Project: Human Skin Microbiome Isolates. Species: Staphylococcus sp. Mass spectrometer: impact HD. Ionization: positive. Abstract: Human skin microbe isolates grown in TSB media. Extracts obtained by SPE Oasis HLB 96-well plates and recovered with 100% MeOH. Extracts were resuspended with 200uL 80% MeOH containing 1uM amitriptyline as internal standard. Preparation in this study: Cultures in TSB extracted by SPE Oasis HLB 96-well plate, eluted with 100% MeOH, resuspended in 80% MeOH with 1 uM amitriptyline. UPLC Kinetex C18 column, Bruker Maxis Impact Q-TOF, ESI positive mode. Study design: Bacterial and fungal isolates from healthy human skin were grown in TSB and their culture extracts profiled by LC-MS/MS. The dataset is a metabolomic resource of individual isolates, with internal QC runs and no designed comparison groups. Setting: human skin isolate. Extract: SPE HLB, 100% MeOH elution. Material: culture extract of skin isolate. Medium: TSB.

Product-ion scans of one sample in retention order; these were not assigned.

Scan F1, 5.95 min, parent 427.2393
427.244 8
327.280 5
312.289 10
311.283 100
146.090 9
130.056 5
90.942 5
84.043 6

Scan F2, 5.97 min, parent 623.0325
623.032 90
558.016 32
541.007 9
540.004 100
477.985 34
475.990 20
457.977 6
455.982 20
415.967 11
413.970 13
393.964 23
373.955 5
351.949 7
331.943 11
329.947 5
311.935 5
289.930 6
269.923 5

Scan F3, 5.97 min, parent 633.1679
633.167 100
483.241 1
354.260 2
353.257 7
305.249 2
304.252 3
301.042 1

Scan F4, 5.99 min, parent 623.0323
623.031 92
558.014 31
541.006 10
540.003 100
477.985 38
475.989 23
457.978 7
455.983 21
415.966 14
413.970 15
393.963 23
353.946 5
351.950 11
333.939 4
331.942 12
329.947 5
289.929 6
269.922 6

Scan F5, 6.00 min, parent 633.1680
633.168 100
483.237 4
353.262 10
304.247 4

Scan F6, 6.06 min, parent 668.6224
668.618 41
622.023 6
497.436 6
496.441 11
495.437 58
312.286 20
311.281 96
309.265 4
299.244 5
284.250 19
283.249 100
271.211 10
211.126 4
197.107 6
109.068 11
81.034 6

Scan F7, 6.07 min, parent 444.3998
444.401 7
325.297 10
313.290 5
312.285 20
311.283 100
84.045 4

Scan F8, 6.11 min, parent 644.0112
644.017 11
641.596 5
641.403 7
640.590 11
640.392 5
312.284 7
311.284 17
284.254 25
283.250 100
256.222 6
255.215 29

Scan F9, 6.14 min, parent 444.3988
444.397 14
369.327 6
340.311 6
339.320 6
325.295 5
313.291 5
312.287 40
311.282 100
132.074 8

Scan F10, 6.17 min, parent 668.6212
668.617 25
496.442 17
495.435 44
312.286 20
311.282 82
284.253 25
283.249 100
95.051 4

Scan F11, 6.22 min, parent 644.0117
644.006 6
642.414 21
641.588 11
641.407 38
640.588 16
312.285 21
311.281 33
284.251 22
283.251 100
256.220 8
255.215 34

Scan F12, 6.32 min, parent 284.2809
284.281 100
134.066 5
116.075 6
114.059 3
102.058 10
97.066 3
88.039 6

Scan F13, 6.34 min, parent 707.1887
707.189 100
705.456 1
677.470 1
565.521 2
563.503 2
538.489 2
537.487 5
535.468 3
381.289 1
311.278 1
226.933 1
224.045 1
198.953 2
184.052 5
95.051 1

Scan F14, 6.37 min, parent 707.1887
707.189 100
705.444 1
565.517 1
563.502 1
559.128 1
538.482 1
537.487 3
535.464 1
523.470 1
381.290 1
357.061 1
311.290 1
299.245 1
299.050 1
198.957 1
184.049 1

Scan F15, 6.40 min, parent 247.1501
165.088 14
154.047 16
148.061 29
125.059 5
124.057 100
120.050 16
107.028 14
98.028 7

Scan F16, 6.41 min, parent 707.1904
707.190 100
705.521 3
644.004 1
559.130 2
538.484 2
537.484 5
381.289 3
224.051 1
184.052 5

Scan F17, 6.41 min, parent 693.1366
693.134 61
677.119 14
676.124 21
675.125 29
552.499 5
551.500 20
523.471 19
496.447 7
495.431 7
312.285 14
311.283 100
309.268 7
194.981 40
95.051 5

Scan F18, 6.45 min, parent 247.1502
165.088 8
154.046 11
148.059 24
125.060 7
124.057 100
120.050 13
107.029 8

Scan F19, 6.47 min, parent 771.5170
771.523 14
768.482 7
711.424 6
603.537 15
599.501 6
578.521 6
577.515 16
195.985 6
194.982 100

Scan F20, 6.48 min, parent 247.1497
165.090 6
154.049 12
153.041 4
148.060 26
124.057 100
120.051 19
107.027 10

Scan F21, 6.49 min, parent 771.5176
771.513 14
603.530 11
599.503 4
578.525 6
577.520 11
194.982 100

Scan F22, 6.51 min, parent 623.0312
623.032 80
558.016 34
541.006 9
540.004 100
477.985 38
475.989 24
457.978 7
455.983 21
415.966 13
413.970 16
393.963 25
353.945 6
351.951 9
331.943 14
329.948 5
289.931 7
269.922 6
125.962 4

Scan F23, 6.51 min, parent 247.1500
189.094 4
165.088 14
154.048 10
148.060 32
125.061 7
124.057 100
120.051 19
107.028 16
103.022 6
98.027 9

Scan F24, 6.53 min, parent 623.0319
623.031 87
558.014 32
541.008 8
540.004 100
477.985 37
475.989 21
457.976 6
455.983 21
415.966 14
413.971 15
393.963 25
373.957 5
353.947 5
351.950 9
331.943 13
290.915 5
289.930 7
269.922 6

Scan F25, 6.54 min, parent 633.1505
633.150 100
373.089 2
361.023 2
360.026 2
358.060 2
357.061 9
356.062 2
355.063 4
301.046 3
300.049 2
299.047 3
286.994 2
286.002 2
283.033 2
281.037 2
226.026 2
225.025 5
223.047 3

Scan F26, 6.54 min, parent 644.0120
644.014 6
641.594 16
640.583 20
312.286 13
311.283 42
284.253 38
283.248 100
256.219 10
255.217 42
83.049 4

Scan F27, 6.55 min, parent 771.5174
771.518 10
603.539 15
599.499 9
579.531 4
577.515 16
198.952 5
195.987 7
194.981 100
176.968 4

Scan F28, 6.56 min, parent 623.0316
623.032 83
558.015 33
541.008 8
540.004 100
477.985 38
475.989 22
457.979 7
455.982 20
415.966 16
413.970 15
395.958 5
393.963 26
353.945 5
351.950 10
333.939 6
331.943 12
290.915 5
289.930 7

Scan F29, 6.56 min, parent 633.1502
633.150 100
373.090 2
361.013 2
359.019 2
358.059 2
357.058 10
356.060 5
355.061 5
301.047 3
300.048 2
299.048 4
286.994 3
284.996 3
227.022 2
225.040 3
225.026 3
224.046 2
223.044 4

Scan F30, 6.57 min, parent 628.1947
372.094 9
371.092 17
359.019 18
357.056 20
356.061 47
355.061 100
341.008 8
300.049 14
299.049 52
285.996 12
284.996 40
281.035 16
266.985 12
225.025 27
224.046 13
223.045 49
167.031 8
73.008 8
